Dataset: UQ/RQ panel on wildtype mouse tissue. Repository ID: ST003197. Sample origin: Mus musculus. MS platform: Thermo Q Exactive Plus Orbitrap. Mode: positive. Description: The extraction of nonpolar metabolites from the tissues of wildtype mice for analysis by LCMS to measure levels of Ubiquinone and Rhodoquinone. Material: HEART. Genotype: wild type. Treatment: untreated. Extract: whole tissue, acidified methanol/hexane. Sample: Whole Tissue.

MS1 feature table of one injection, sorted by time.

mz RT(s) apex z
649.444 298 2.4e4 -
664.667 298 2.3e4 1
642.511 298 2.0e4 -
892.680 298 1.9e4 -
878.756 298 1.4e4 -
969.751 298 1.2e4 -
709.384 298 1.2e4 -
626.589 298 1.2e4 -
690.521 298 1.2e4 -
662.735 298 1.1e4 -
914.739 298 2.3e4 -
943.738 298 1.9e4 1
747.542 298 1.5e4 -
801.591 298 1.5e4 -
738.540 298 1.5e4 -
727.627 298 1.1e4 -
731.403 299 1.7e4 -
616.179 299 1.6e4 -
938.739 299 2.4e4 -
844.651 299 2.3e4 -
936.716 299 2.3e4 -
943.721 299 2.3e4 -
813.623 299 2.0e4 -
857.681 299 2.0e4 -
858.670 299 1.9e4 -
902.683 299 1.7e4 -
610.390 299 1.6e4 -
916.702 299 1.5e4 -
699.498 299 1.5e4 -
606.530 299 1.5e4 -
789.505 299 1.5e4 -
812.650 299 1.5e4 -
677.473 299 1.4e4 -
845.626 299 1.4e4 1
880.614 299 1.4e4 -
959.726 299 1.4e4 -
963.721 299 1.2e4 -
990.748 300 2.6e4 -
672.527 300 2.5e4 -
723.503 300 1.9e4 -
635.464 300 1.9e4 -
825.673 300 1.9e4 -
693.456 300 1.8e4 -
719.539 300 1.4e4 -
647.560 300 1.4e4 -
826.156 300 1.3e4 -
706.663 300 1.2e4 -
904.762 300 1.2e4 -
980.284 301 2.2e4 -
834.755 301 1.4e4 -
741.648 301 1.2e4 -
792.690 301 2.2e4 -
766.658 301 1.8e4 -
668.623 301 1.5e4 -
740.645 301 1.4e4 -
745.589 301 1.3e4 -
629.498 301 1.2e4 -
601.473 301 1.1e4 -
931.677 302 2.3e4 -
771.614 302 2.3e4 1
936.724 302 2.1e4 -
614.483 302 1.9e4 -
863.614 302 1.8e4 -
813.603 302 1.6e4 -
855.177 302 1.6e4 -
901.697 302 1.5e4 -
770.607 302 1.2e4 -
902.700 303 1.7e4 -
795.634 303 1.6e4 -
953.736 303 1.5e4 -
656.528 303 1.4e4 -
671.468 303 1.2e4 -
819.600 303 2.0e4 1
732.676 303 1.7e4 1
742.533 303 1.1e4 -
670.613 304 1.8e4 1
818.605 304 1.7e4 -
867.133 304 1.7e4 -
856.571 304 1.3e4 -
981.281 304 2.3e4 1
814.670 304 2.2e4 -
704.516 304 1.5e4 -
840.675 304 1.5e4 -
775.577 304 1.3e4 -
813.628 304 1.2e4 -
884.197 304 1.2e4 -
980.280 305 2.2e4 -
934.688 305 2.1e4 -
887.706 305 1.9e4 -
670.427 305 1.3e4 -
889.705 306 2.5e4 -
644.600 306 2.0e4 1
839.635 306 1.8e4 -
716.552 306 1.8e4 -
702.412 306 1.8e4 -
702.530 306 1.6e4 -
677.472 306 1.5e4 -
751.526 306 1.5e4 -
905.635 306 1.5e4 -
930.727 306 1.5e4 -
843.682 306 1.3e4 -
741.525 306 1.2e4 -
707.482 306 1.2e4 -
815.660 306 1.1e4 -
841.681 306 2.3e4 -
868.698 306 2.3e4 -
838.605 306 2.1e4 -
649.441 306 2.0e4 -
908.684 306 2.0e4 -
792.546 306 1.9e4 -
731.423 306 1.8e4 -
899.730 306 1.7e4 -
879.614 306 1.7e4 -
965.717 306 1.6e4 -
945.711 306 1.6e4 -
793.558 306 1.6e4 -
801.601 306 1.6e4 -
788.517 306 1.5e4 -
872.740 306 1.4e4 -
725.540 306 1.1e4 -
898.760 307 2.2e4 -
668.652 307 2.2e4 -
614.489 307 2.0e4 -
750.521 307 1.9e4 -
841.695 307 1.8e4 -
635.562 307 1.5e4 -
789.518 307 1.4e4 -
913.220 307 1.4e4 -
847.624 307 1.1e4 -
727.575 307 1.3e4 -
728.578 307 1.2e4 -
770.621 307 1.1e4 -
914.755 308 2.3e4 -
916.712 308 2.0e4 -
688.647 308 1.8e4 1
972.723 308 1.7e4 -
765.516 308 1.2e4 -
806.745 308 1.1e4 -
902.709 309 1.5e4 -
942.236 309 1.3e4 -
940.746 309 2.8e4 -
914.764 309 2.5e4 -
928.737 309 2.3e4 -
955.748 309 1.4e4 -
726.454 309 1.2e4 -
946.721 309 1.2e4 -
836.744 309 1.1e4 -
797.540 309 1.1e4 -
881.643 310 2.2e4 -
949.667 310 2.1e4 -
975.748 310 2.0e4 -
861.497 310 2.0e4 -
882.660 310 1.8e4 -
923.623 310 1.4e4 -
746.693 310 1.4e4 -
703.528 310 1.2e4 -
659.511 310 1.2e4 -
648.497 311 1.9e4 -
853.727 311 1.2e4 -
870.728 311 2.1e4 -
888.780 311 1.8e4 -
818.452 311 1.6e4 -
865.672 311 1.6e4 -
970.752 311 1.4e4 2
853.749 311 1.3e4 -
751.511 312 1.8e4 -
927.705 312 1.6e4 -
775.567 312 1.5e4 -
965.693 312 1.4e4 -
953.728 312 1.4e4 -
949.688 312 1.8e4 -
746.562 312 1.4e4 -
661.495 312 1.4e4 -
793.568 312 1.2e4 -
839.669 312 1.2e4 -
656.519 312 1.2e4 -
925.753 312 1.1e4 -
707.481 312 1.1e4 -
649.436 313 1.7e4 -
660.498 313 1.6e4 -
866.690 313 1.3e4 -
928.757 314 2.3e4 -
971.763 314 1.5e4 -
916.735 314 2.2e4 -
788.502 314 2.0e4 -
647.487 314 1.4e4 -
645.495 314 1.4e4 -
930.758 314 1.3e4 -
625.630 314 1.3e4 -
926.740 314 1.1e4 -
601.466 314 1.1e4 -
644.619 315 2.0e4 1
678.688 315 1.3e4 -
696.652 315 1.1e4 -
923.769 315 2.2e4 -
738.540 315 1.2e4 -
806.758 315 1.1e4 -
710.515 317 1.3e4 -
796.542 317 1.6e4 -
890.789 317 1.5e4 -
